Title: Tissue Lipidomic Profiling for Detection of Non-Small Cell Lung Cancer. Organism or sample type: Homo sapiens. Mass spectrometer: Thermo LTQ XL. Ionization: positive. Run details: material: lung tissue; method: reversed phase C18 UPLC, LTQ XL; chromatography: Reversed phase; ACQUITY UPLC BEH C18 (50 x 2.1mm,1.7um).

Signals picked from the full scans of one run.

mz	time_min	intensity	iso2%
756.5723	12.03	1.4e4	-
752.5200	12.04	2.8e4	-
838.6811	12.04	2.7e4	-
188.1429	12.04	1.3e4	-
752.4314	12.04	1.1e4	-
753.6183	12.04	9.1e3	-
752.6872	12.04	9.1e3	-
752.7083	12.04	7.8e3	-
612.5488	12.06	5.6e4	-
167.1272	12.06	4.0e4	-
1457.1087	12.06	2.6e4	-
705.5546	12.06	1.4e4	-
758.6064	12.06	1.0e4	-
767.5790	12.06	1.0e4	-
839.5758	12.06	8.2e3	-
752.7019	12.06	7.5e3	-
752.6508	12.07	1.4e4	-
838.7399	12.07	9.4e3	-
753.4823	12.07	9.1e3	-
752.5347	12.09	5.9e4	-
1486.1213	12.09	1.1e4	-
702.5184	12.09	1.1e4	-
1480.1138	12.10	4.7e4	-
752.5973	12.10	4.3e4	-
774.5422	12.10	3.7e4	-
197.2237	12.10	2.3e4	-
1404.0818	12.10	1.7e4	45
1492.0983	12.10	1.5e4	-
734.5504	12.10	1.3e4	-
1430.0951	12.10	8.6e3	-
199.0899	12.10	8.2e3	-
702.5759	12.10	7.9e3	-
702.5668	12.12	1.1e4	-
752.6961	12.12	8.3e3	-
752.6741	12.12	8.1e3	-
752.4550	12.13	7.5e3	-
799.6429	12.15	1.0e5	-
199.0868	12.15	1.3e4	-
706.5400	12.15	9.3e3	-
735.5495	12.15	7.4e3	-
